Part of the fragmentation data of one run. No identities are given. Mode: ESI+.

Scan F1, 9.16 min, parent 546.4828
strong (>30%): 546.483
weak (<5%): 184.071 248.126 270.240 463.257 476.254 521.297 527.387 544.235 544.282

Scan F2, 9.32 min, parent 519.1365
strong (>30%): 167.055 299.059
medium (5-30%): 149.046 225.041 239.094 264.266 281.050 300.062 301.059 344.975

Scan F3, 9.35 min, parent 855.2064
strong (>30%): 855.209
weak (<5%): 146.982 184.074 356.063 671.512 672.495 673.536 674.533 797.527 798.551

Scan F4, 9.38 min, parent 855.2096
strong (>30%): 855.210
medium (5-30%): 146.985 184.071 671.485 672.499 673.539 795.481 797.531 798.520
weak (<5%): 674.550

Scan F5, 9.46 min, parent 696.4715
strong (>30%): 560.503 561.502
medium (5-30%): 562.507 693.342
weak (<5%): 184.072 421.229 694.326

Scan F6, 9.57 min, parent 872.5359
strong (>30%): 146.982 621.484 745.480 804.549
medium (5-30%): 184.071 599.500 622.498 746.480 805.550 806.554

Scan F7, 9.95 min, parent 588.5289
strong (>30%): 588.529
medium (5-30%): 588.362
weak (<5%): 588.416

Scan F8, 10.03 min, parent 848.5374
strong (>30%): 146.981 597.475 721.483 780.549 781.551
medium (5-30%): 575.497 595.462 598.482 719.466 722.483

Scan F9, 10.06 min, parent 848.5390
strong (>30%): 146.983 597.488 721.472 780.551 781.556
medium (5-30%): 184.074 575.505 598.465 598.490 722.476

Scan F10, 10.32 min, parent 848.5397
strong (>30%): 146.982 597.482 721.478 780.552 781.553
medium (5-30%): 575.503 576.508 598.491 722.482 782.562

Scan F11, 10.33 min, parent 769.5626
strong (>30%): 184.073
medium (5-30%): 146.982 185.077 721.482 758.564 766.535 767.547
weak (<5%): 583.468 707.459 759.574

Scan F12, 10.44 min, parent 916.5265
strong (>30%): 146.982 597.485 721.477 780.552
medium (5-30%): 184.076 598.474 722.487 780.448 781.547 782.529

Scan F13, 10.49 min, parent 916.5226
strong (>30%): 146.981 597.485 721.482 780.543 781.564
medium (5-30%): 575.497 598.446 598.496 722.462 782.544

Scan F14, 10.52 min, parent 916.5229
strong (>30%): 146.983 597.493 780.547 781.559
medium (5-30%): 575.501 597.447 598.489 721.436 721.485 780.460

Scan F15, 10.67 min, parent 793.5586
strong (>30%): 184.074
medium (5-30%): 146.982 597.477 609.486 621.481 721.469 733.473 780.548 781.557 793.565

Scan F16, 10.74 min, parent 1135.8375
strong (>30%): 184.074 758.576 780.551 781.566
medium (5-30%): 721.479 732.564 739.570 754.532 781.497 782.572

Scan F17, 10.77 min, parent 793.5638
strong (>30%): 146.983 184.073
medium (5-30%): 185.076 597.486 609.492 721.476 733.491 780.550 781.550 793.563

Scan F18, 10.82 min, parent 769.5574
strong (>30%): 184.073
medium (5-30%): 146.982 185.076 597.482 721.477 758.564 759.574
weak (<5%): 722.481 766.528 767.539

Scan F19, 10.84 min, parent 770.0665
strong (>30%): 184.074
medium (5-30%): 146.983 185.075 597.490 721.480 758.573 759.574
weak (<5%): 722.485 766.536 767.548

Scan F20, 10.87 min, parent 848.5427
strong (>30%): 146.982 597.489 721.483 780.556 781.560
medium (5-30%): 575.505 598.488 599.495 722.483 782.566

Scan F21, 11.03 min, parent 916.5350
strong (>30%): 146.982 721.474 780.553 781.560
medium (5-30%): 575.477 575.511 597.490 598.492 722.478 782.575

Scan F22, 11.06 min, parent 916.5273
strong (>30%): 146.984 597.492 721.479 780.552 781.562
medium (5-30%): 575.503 598.490 722.491 780.439 782.553

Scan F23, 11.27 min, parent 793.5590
strong (>30%): 146.983 184.074 780.547
medium (5-30%): 597.482 609.490 721.478 733.474 747.493 781.552 793.558

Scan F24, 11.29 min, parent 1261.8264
strong (>30%): 780.547 781.553
medium (5-30%): 575.505 597.478 721.473 722.487 780.338 781.396 782.556 849.529

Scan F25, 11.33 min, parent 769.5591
strong (>30%): 184.074
medium (5-30%): 146.983 185.078 597.487 721.483 758.571
weak (<5%): 722.481 759.570 766.528

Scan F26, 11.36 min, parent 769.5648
strong (>30%): 184.073
medium (5-30%): 146.981 185.075 597.489 721.477 758.570 759.571
weak (<5%): 722.482 766.545

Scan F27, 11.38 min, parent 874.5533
strong (>30%): 146.982 184.072 621.476 623.495 747.504 806.568 807.573
medium (5-30%): 298.160 745.476 804.546

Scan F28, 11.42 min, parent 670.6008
strong (>30%): 670.602
weak (<5%): 311.288

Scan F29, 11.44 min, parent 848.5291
strong (>30%): 146.980 597.477 721.469 780.540 781.544
medium (5-30%): 575.499 576.498 598.482 722.468 782.549

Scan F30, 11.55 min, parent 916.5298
strong (>30%): 146.982 597.487 721.479 780.549 781.561
medium (5-30%): 575.505 598.491 599.482 722.477 782.561

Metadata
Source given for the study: animalia
MS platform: maXis
Preparation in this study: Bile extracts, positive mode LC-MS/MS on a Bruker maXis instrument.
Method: positive mode LC-MS/MS, maXis
Material: bile
Title: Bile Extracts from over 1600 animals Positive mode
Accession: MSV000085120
